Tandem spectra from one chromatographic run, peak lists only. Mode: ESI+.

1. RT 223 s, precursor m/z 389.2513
109.1034:12 123.0794:10 137.0583:10 162.0665:16 167.0672:10 173.0987:10 177.0518:8 181.0449:13 189.0986:10 196.0788:15 209.1599:12 250.0996:10 262.0588:10 267.1065:9 281.0830:8 333.1554:14 340.1268:13 343.0868:9 351.1209:9 367.0641:10 369.1310:8 389.2519:100

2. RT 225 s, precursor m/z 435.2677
123.0407:30 132.0631:13 139.0352:14 147.1033:14 150.9637:14 153.0559:18 167.0675:13 183.1004:14 199.1049:15 203.0729:12 205.0833:24 206.0921:18 209.1271:14 219.0737:14 264.1932:12 293.1349:17 395.1128:14 402.1716:19 420.2562:14 433.2172:35 433.2585:34 435.2655:100

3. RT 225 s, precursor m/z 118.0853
117.0521:14 117.1095:9 118.0467:12 118.0839:100

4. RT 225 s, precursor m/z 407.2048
137.0583:28 139.0496:29 143.1018:35 145.0978:34 167.0629:34 182.0671:42 211.1694:30 215.1487:33 233.0816:60 241.1549:35 250.1880:44 281.0716:30 293.1272:32 301.1735:29 306.1400:32 312.1553:29 321.1603:41 333.1939:65 339.2006:37 353.1972:36 389.1880:54 405.2035:100

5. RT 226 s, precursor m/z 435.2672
99.0794:6 141.0563:5 147.0884:6 173.0632:5 181.0436:12 181.0847:5 193.0128:5 218.1665:4 225.1071:5 276.1460:5 277.0682:5 282.1684:5 307.1855:8 309.2175:5 319.1859:6 326.0621:5 335.1411:7 401.0919:5 419.2506:7 420.3102:7 433.2505:20 435.2668:100

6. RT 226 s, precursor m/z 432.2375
98.9845:34 153.0879:33 165.0903:39 173.1129:63 183.1024:31 194.1630:44 201.0180:38 215.1301:42 217.0863:38 227.1232:45 249.1544:46 255.0647:32 267.1520:34 289.1018:52 293.1163:43 304.1219:48 347.1864:31 375.2122:33 414.2394:36 416.2325:52 417.2622:47 432.2339:100

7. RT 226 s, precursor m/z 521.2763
101.0209:10 132.0996:10 137.1021:12 143.1069:10 163.1034:10 168.0674:10 191.0852:15 193.0368:11 194.0695:12 204.0964:10 227.1357:10 233.0758:11 267.1216:10 278.1686:11 287.1057:11 295.1672:14 323.1371:13 371.0437:13 443.2235:12 518.2963:13 519.1402:11 519.2797:100

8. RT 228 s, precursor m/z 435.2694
156.0777:7 175.1003:11 179.0702:10 187.1005:8 191.1067:8 193.0819:10 201.1224:8 205.0933:7 209.0735:8 225.0820:8 236.1051:9 245.1381:16 249.1190:10 249.1471:9 281.1698:10 291.1967:8 316.1643:8 317.0945:7 324.2009:8 433.2157:12 433.2429:15 435.2716:100

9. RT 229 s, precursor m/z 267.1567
123.0553:4 123.0804:3 124.1168:16 156.0765:15 157.1174:14 181.1598:12 182.0535:15 191.0895:9 192.1580:14 198.0173:13 199.0389:9 205.1332:15 205.1604:19 207.0956:14 221.1587:9 249.1461:17 250.1754:5 251.1236:7 265.1439:12 267.1536:100

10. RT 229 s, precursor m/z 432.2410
113.0612:69 137.0563:66 171.0991:63 181.0510:69 199.1372:92 206.0634:68 207.1689:66 208.1572:89 209.0894:97 209.1165:95 215.1028:79 227.1271:78 234.1544:66 243.1281:77 243.1624:66 280.1292:68 303.1583:65 304.1194:100 305.1299:61 397.2949:92 414.2264:85 415.2268:91

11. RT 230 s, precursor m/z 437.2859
118.0436:4 143.1069:3 150.0720:3 163.1115:3 172.1314:3 181.0477:3 181.1344:3 183.0539:3 219.1094:3 225.1103:4 231.0439:3 249.1544:4 263.1071:5 277.1118:3 281.1775:3 399.2329:3 418.1880:3 419.2396:5 420.2507:3 420.2798:3 435.2401:14 437.2843:100

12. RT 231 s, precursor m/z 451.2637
109.0997:7 113.0966:5 139.0522:5 142.0941:5 223.0836:6 233.0125:5 237.1085:5 237.1621:5 251.1177:7 253.1691:7 261.1338:7 265.1404:5 289.2036:11 291.1480:6 333.1966:7 337.2517:6 349.1612:7 375.1790:6 393.2155:8 432.2278:6 449.2521:43 451.2663:100

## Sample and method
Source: Homo sapiens
Instrument: maXis
Preparation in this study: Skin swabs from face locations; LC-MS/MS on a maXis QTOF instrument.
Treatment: Colgate facial cleanser
Material: facial skin swab
Time: day 1, 0 hours after first use
Data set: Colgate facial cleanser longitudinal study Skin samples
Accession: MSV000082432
